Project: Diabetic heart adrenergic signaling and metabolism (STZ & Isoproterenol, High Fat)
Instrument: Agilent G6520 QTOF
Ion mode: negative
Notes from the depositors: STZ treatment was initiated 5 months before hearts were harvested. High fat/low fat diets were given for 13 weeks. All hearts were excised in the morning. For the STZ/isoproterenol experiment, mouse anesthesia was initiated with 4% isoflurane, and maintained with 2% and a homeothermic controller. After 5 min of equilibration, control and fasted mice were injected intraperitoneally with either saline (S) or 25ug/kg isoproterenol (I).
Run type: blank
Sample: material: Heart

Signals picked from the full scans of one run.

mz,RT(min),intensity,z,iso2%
1010.008,31.84,6.4e2,-,-
195.906,31.84,5.4e2,-,-
332.269,31.86,6.4e2,-,-
682.591,31.86,6.0e2,1,-
275.109,31.88,9.8e2,-,-
112.052,31.88,9.7e2,-,-
233.046,31.88,8.3e2,-,-
259.924,31.88,7.5e2,-,-
966.001,31.89,8.2e2,-,-
293.176,31.89,7.1e2,-,-
138.941,31.89,6.3e2,-,-
1015.986,31.89,5.4e2,-,-
442.135,31.91,1.1e3,-,-
1023.359,31.91,8.5e2,-,-
230.985,31.91,5.8e2,-,-
265.029,31.91,5.8e2,-,-
289.062,31.93,9.5e2,-,-
465.131,31.93,8.8e2,-,-
330.921,31.93,6.7e2,-,-
171.102,31.93,6.0e2,-,-
260.923,31.93,5.6e2,-,-
247.051,31.94,9.8e2,-,-
293.181,31.96,6.3e2,-,-
173.956,31.96,5.3e2,-,-
795.483,31.98,9.0e2,-,-
749.487,31.98,7.3e2,-,-
723.974,31.98,6.8e2,-,-
233.044,32.01,9.8e2,-,-
325.185,32.01,7.7e2,-,-
282.251,32.01,7.1e2,-,-
735.476,32.03,9.1e2,-,-
700.542,32.03,8.7e2,-,-
711.941,32.03,8.4e2,-,-
275.106,32.03,8.3e2,-,-
469.946,32.03,5.9e2,-,-
709.458,32.04,7.3e2,-,-
280.983,32.04,6.5e2,-,-
684.453,32.04,6.4e2,2,-
111.001,32.04,6.0e2,-,-
795.475,32.08,9.3e2,-,-
784.988,32.08,6.3e2,-,-
332.268,32.08,6.0e2,-,-
259.921,32.11,8.9e2,-,-
696.455,32.11,6.2e2,-,-
871.690,32.13,9.6e2,-,-
227.201,32.13,7.0e2,-,-
230.914,32.13,5.8e2,-,-
265.024,32.13,5.4e2,-,-
848.648,32.16,8.9e2,-,-
784.498,32.18,6.3e2,-,-
241.217,32.18,5.8e2,-,-
599.241,32.18,5.8e2,-,-
367.240,32.18,5.6e2,-,-
208.071,32.19,9.0e2,-,-
465.132,32.19,8.6e2,-,-
242.959,32.19,6.5e2,-,-
754.571,32.19,6.3e2,-,-
280.904,32.21,6.8e2,-,-
302.928,32.21,5.6e2,-,-
171.139,32.21,5.4e2,-,-
289.057,32.23,1.0e3,-,-
392.289,32.23,6.2e2,-,-
157.123,32.24,6.1e2,-,-
875.679,32.24,5.6e2,-,-
603.955,32.26,1.0e3,-,-
233.000,32.26,9.8e2,-,-
702.529,32.26,6.9e2,-,-
332.274,32.26,6.2e2,-,-
285.101,32.27,9.2e2,-,-
796.474,32.29,6.7e2,-,-
330.919,32.31,7.7e2,-,-
325.188,32.31,7.4e2,-,-
330.977,32.31,6.3e2,-,-
282.252,32.32,7.9e2,-,-
318.879,32.32,6.8e2,-,-
784.485,32.32,6.5e2,1,-
136.891,32.34,6.6e2,-,-
845.671,32.34,5.4e2,-,-
721.464,32.36,7.7e2,-,-
247.054,32.37,9.6e2,-,-
302.922,32.39,5.9e2,-,-
198.954,32.41,1.2e3,-,-
380.976,32.41,5.8e2,-,-
874.677,32.42,8.6e2,-,-
130.993,32.42,5.4e2,-,-
263.005,32.44,8.2e2,-,-
325.028,32.44,7.0e2,-,-
332.267,32.44,5.8e2,-,-
116.929,32.44,5.8e2,-,-
658.579,32.46,8.6e2,-,-
275.105,32.46,7.3e2,-,-
760.487,32.46,6.5e2,-,-
636.218,32.46,6.5e2,-,-
171.135,32.46,5.4e2,-,-
519.111,32.47,7.7e2,-,-
728.573,32.47,7.1e2,-,-
272.884,32.47,6.0e2,-,-
280.903,32.47,5.4e2,-,-
312.912,32.49,6.6e2,-,-
265.148,32.51,1.3e3,-,-
247.048,32.51,1.0e3,-,-
214.911,32.51,6.0e2,-,-
599.228,32.52,5.9e2,-,-
658.573,32.54,1.0e3,-,-
773.490,32.56,8.5e2,-,-
784.488,32.56,5.4e2,-,-
700.551,32.57,1.1e3,-,-
188.940,32.57,8.0e2,-,-
728.583,32.59,8.7e2,-,-
260.919,32.59,6.2e2,-,-
872.686,32.61,5.8e2,-,-
259.921,32.64,8.4e2,-,-
265.027,32.64,5.4e2,-,-
635.213,32.66,1.2e3,-,-
232.999,32.66,1.0e3,-,-
330.978,32.66,6.5e2,-,-
312.907,32.67,8.5e2,-,-
636.211,32.67,8.2e2,-,-
693.972,32.67,7.6e2,-,-
684.597,32.69,8.2e2,-,-
332.270,32.69,7.1e2,-,-
714.573,32.69,5.9e2,-,-
233.044,32.71,1.0e3,-,-
702.534,32.71,7.5e2,-,-
171.135,32.71,5.8e2,-,-
727.576,32.72,1.1e3,-,-
227.201,32.72,6.9e2,-,-
392.292,32.72,6.7e2,-,-
208.072,32.74,8.3e2,-,-
195.812,32.74,5.3e2,-,-
442.136,32.76,1.3e3,-,-
735.479,32.76,7.7e2,-,-
325.032,32.77,7.1e2,-,-
877.947,32.77,5.7e2,-,-
241.216,32.79,7.1e2,-,-
286.909,32.79,6.5e2,-,-
288.906,32.79,5.6e2,-,-
849.649,32.81,8.6e2,-,-
380.979,32.81,7.6e2,-,-
242.960,32.81,6.2e2,-,-
171.102,32.81,5.7e2,-,-
197.808,32.84,6.5e2,-,-
444.137,32.84,5.9e2,-,-
423.228,32.84,5.9e2,-,-
177.039,32.84,5.6e2,-,-
214.914,32.84,5.6e2,-,-
176.044,32.86,1.3e3,-,-
828.991,32.87,1.1e3,-,-
760.488,32.87,6.5e2,-,-
138.939,32.87,6.1e2,-,-
696.958,32.87,5.3e2,-,-
325.028,32.89,8.6e2,-,-
275.107,32.89,7.9e2,-,-
684.452,32.89,6.7e2,-,-
406.158,32.90,9.0e2,-,-
318.878,32.90,6.7e2,-,-
327.230,32.90,6.4e2,-,-
312.911,32.90,6.2e2,-,-
316.882,32.92,9.7e2,-,-
272.883,32.92,8.8e2,-,-
302.928,32.92,5.8e2,-,-
465.124,32.94,1.0e3,-,-
444.132,32.94,6.5e2,-,-
196.905,32.94,5.5e2,-,-
465.134,32.97,7.2e2,-,-
367.243,32.97,7.2e2,-,-
658.576,32.99,1.2e3,-,-
684.456,32.99,8.2e2,-,-
795.981,33.00,1.2e3,-,-
325.034,33.00,1.1e3,-,-
284.268,33.00,8.3e2,-,-
311.166,33.00,6.2e2,-,-
721.469,33.00,5.9e2,-,-
289.060,33.02,1.1e3,-,-
849.648,33.02,8.1e2,-,-
263.009,33.02,7.9e2,-,-
110.999,33.02,5.4e2,-,-
173.956,33.02,5.3e2,-,-
658.570,33.05,1.0e3,-,-
208.072,33.05,7.3e2,-,-
784.482,33.05,6.7e2,1,-
286.915,33.05,6.6e2,-,-
773.488,33.07,1.1e3,-,-
259.925,33.07,6.0e2,-,-
197.805,33.07,5.6e2,-,-
965.999,33.10,9.9e2,-,-
247.049,33.10,9.6e2,-,-
130.993,33.10,6.7e2,-,-
784.986,33.14,7.9e2,-,-
171.101,33.14,5.6e2,-,-
336.899,33.15,8.0e2,-,-
1010.007,33.15,6.8e2,-,-
465.133,33.17,9.3e2,-,-
318.879,33.19,6.7e2,-,-
367.240,33.19,5.6e2,-,-
180.990,33.19,5.5e2,-,-
380.975,33.20,7.5e2,-,-
620.595,33.20,5.9e2,-,-
710.950,33.20,5.6e2,-,-
230.984,33.22,6.9e2,-,-
330.916,33.22,6.6e2,-,-
444.138,33.22,6.0e2,-,-
430.976,33.22,5.9e2,-,-
696.461,33.25,6.0e2,2,-
311.170,33.27,7.2e2,-,-
177.041,33.27,6.4e2,-,-
260.918,33.29,5.5e2,-,-
821.630,33.30,7.2e2,-,-
285.098,33.30,7.0e2,-,-
701.554,33.30,6.0e2,-,-
195.811,33.30,5.4e2,-,-
872.682,33.32,5.3e2,-,-
230.989,33.34,6.5e2,-,-
1010.010,33.34,6.3e2,-,-
198.953,33.35,1.0e3,-,-
257.926,33.35,9.1e2,-,-
711.940,33.35,8.8e2,-,-
430.971,33.35,6.3e2,-,-
174.062,33.35,5.8e2,-,-
423.227,33.37,5.8e2,-,-
444.130,33.37,5.3e2,-,-
286.912,33.39,6.6e2,-,-
784.487,33.39,6.6e2,-,-
242.961,33.39,5.8e2,-,-
330.976,33.39,5.8e2,-,-
312.908,33.40,8.9e2,-,-
599.234,33.40,7.6e2,-,-
282.254,33.40,7.5e2,-,-
188.939,33.42,9.8e2,-,-
465.123,33.42,8.8e2,-,-
271.099,33.42,7.8e2,-,-
702.534,33.42,7.1e2,-,-
249.035,33.42,5.9e2,-,-
671.449,33.42,5.8e2,-,-
280.235,33.44,9.5e2,-,-
760.487,33.45,7.2e2,-,-
302.929,33.45,6.2e2,-,-
327.233,33.47,7.0e2,-,-
721.462,33.47,6.4e2,2,-
280.237,33.49,1.0e3,-,-
700.554,33.52,1.3e3,-,-
874.681,33.52,6.8e2,-,-
480.971,33.52,5.4e2,-,-
444.137,33.52,5.3e2,-,-
727.579,33.53,8.1e2,-,-
728.575,33.53,6.8e2,-,-
136.938,33.53,6.7e2,-,-
280.984,33.55,8.4e2,-,-
275.107,33.55,7.6e2,-,-
727.570,33.55,7.2e2,-,-
683.590,33.55,5.6e2,-,-
260.920,33.55,5.4e2,-,-
247.045,33.57,8.8e2,-,-
271.101,33.57,7.6e2,-,-
684.958,33.57,6.5e2,-,-
230.987,33.57,5.4e2,-,-
232.999,33.58,9.8e2,-,-
784.480,33.58,6.4e2,-,-
701.561,33.60,6.8e2,-,-
285.098,33.62,7.3e2,-,-
257.928,33.63,7.7e2,-,-
380.974,33.63,7.5e2,-,-
702.534,33.63,6.3e2,-,-
138.943,33.63,6.0e2,-,-
749.486,33.65,7.8e2,-,-
367.244,33.65,7.2e2,-,-
263.005,33.65,7.1e2,-,-
723.975,33.65,6.3e2,-,-
253.218,33.67,6.4e2,-,-
784.986,33.67,5.6e2,-,-
325.032,33.68,8.3e2,-,-
444.136,33.68,5.8e2,-,-
248.973,33.70,1.2e3,-,-
247.049,33.70,9.0e2,-,-
760.488,33.70,7.9e2,-,-
727.577,33.70,7.5e2,-,-
286.911,33.70,6.7e2,-,-
696.454,33.70,5.8e2,-,-
795.479,33.72,1.1e3,-,-
242.960,33.72,5.6e2,-,-
176.044,33.73,1.2e3,-,-
330.980,33.73,6.3e2,-,-
111.001,33.73,6.0e2,-,-
198.952,33.75,1.1e3,-,-
282.251,33.75,9.4e2,-,-
465.128,33.75,7.5e2,-,-
332.269,33.75,6.0e2,-,-
846.674,33.75,5.4e2,-,-
263.008,33.77,6.9e2,-,-
822.625,33.77,5.6e2,-,-
280.233,33.78,7.8e2,-,-
208.072,33.80,8.9e2,-,-
613.896,33.80,5.8e2,-,-
227.202,33.82,9.1e2,-,-
709.469,33.82,6.1e2,1,-
406.159,33.83,9.8e2,-,-
247.046,33.83,9.7e2,-,-
702.528,33.83,7.7e2,-,-
759.486,33.85,1.0e3,-,-
141.020,33.85,6.1e2,-,-
230.990,33.85,5.9e2,-,-
188.941,33.87,8.1e2,-,-
208.935,33.88,7.7e2,-,-
846.661,33.88,6.2e2,-,-
444.132,33.90,6.5e2,-,-
875.685,33.90,5.7e2,-,-
194.911,33.92,1.3e3,-,-
257.925,33.92,9.7e2,-,-
636.213,33.92,7.4e2,-,-
157.122,33.92,5.8e2,-,-
744.954,33.92,5.7e2,-,-
684.597,33.93,8.8e2,-,-
120.039,33.93,8.6e2,-,-
311.165,33.93,5.4e2,-,-
316.880,33.95,7.4e2,-,-
256.235,33.97,1.2e3,-,-
759.476,33.97,1.1e3,-,-
233.043,33.98,8.9e2,-,-
285.100,33.98,8.5e2,-,-
519.113,34.00,5.9e2,-,-
330.977,34.00,5.8e2,-,-
670.590,34.00,5.3e2,-,-
286.912,34.02,6.8e2,-,-
749.485,34.03,7.6e2,-,-
721.464,34.03,5.3e2,2,-
233.002,34.05,1.0e3,-,-
727.574,34.07,7.2e2,-,-
282.253,34.08,8.9e2,-,-
784.498,34.08,6.4e2,-,-
733.472,34.08,5.5e2,-,-
684.452,34.10,6.0e2,-,-
188.939,34.12,8.1e2,-,-
263.005,34.12,7.5e2,-,-
259.922,34.12,6.8e2,-,-
423.230,34.13,6.2e2,-,-
223.028,34.13,6.1e2,-,-
293.180,34.13,5.9e2,-,-
247.044,34.15,1.0e3,-,-
702.541,34.15,7.0e2,-,-
302.929,34.15,6.0e2,-,-
392.294,34.17,5.9e2,-,-
330.920,34.20,8.3e2,-,-
784.991,34.20,6.3e2,-,-
702.530,34.21,7.4e2,-,-
165.039,34.21,6.8e2,-,-
330.975,34.21,5.3e2,-,-
285.096,34.23,8.0e2,-,-
230.983,34.23,5.4e2,-,-
177.043,34.25,7.2e2,-,-
176.982,34.25,6.1e2,-,-
683.587,34.25,5.7e2,-,-
197.809,34.26,8.0e2,-,-
157.124,34.26,6.1e2,-,-
519.109,34.28,9.0e2,-,-
758.968,34.28,5.7e2,-,-
247.049,34.30,1.1e3,-,-
784.484,34.30,5.8e2,-,-
280.240,34.31,8.3e2,-,-
1010.007,34.31,6.8e2,-,-
723.976,34.31,6.0e2,-,-
721.968,34.33,6.7e2,-,-
253.217,34.33,6.7e2,-,-
701.559,34.35,5.7e2,-,-
286.908,34.35,5.4e2,-,-
195.811,34.36,6.8e2,-,-
603.962,34.40,1.1e3,-,-
749.493,34.41,1.2e3,-,-
291.084,34.41,9.4e2,-,-
599.230,34.41,7.2e2,-,-
380.977,34.41,6.9e2,-,-
318.884,34.43,5.7e2,-,-
241.215,34.43,5.6e2,-,-
160.842,34.43,5.4e2,-,-
313.079,34.45,1.1e3,-,-
289.060,34.45,9.4e2,-,-
177.041,34.45,7.4e2,-,-
282.255,34.45,6.7e2,-,-
760.485,34.45,6.7e2,-,-
735.979,34.45,5.9e2,-,-
130.993,34.45,5.6e2,-,-
659.576,34.46,6.8e2,-,-
177.047,34.46,6.5e2,-,-
465.127,34.48,1.0e3,1,-
848.652,34.48,1.0e3,-,-
233.001,34.48,9.6e2,-,-
263.009,34.48,8.9e2,-,-
286.914,34.48,6.8e2,-,-
311.169,34.48,5.3e2,-,-
162.839,34.50,6.4e2,-,-
138.942,34.50,5.8e2,-,-
728.583,34.53,7.4e2,-,-
325.036,34.53,7.3e2,-,-
280.985,34.53,6.6e2,-,-
696.956,34.53,5.6e2,1,-
327.231,34.53,5.4e2,-,-
684.953,34.53,5.3e2,2,-
330.980,34.55,6.4e2,-,-
991.957,34.56,7.9e2,-,-
684.602,34.56,6.9e2,-,-
291.089,34.58,8.6e2,-,-
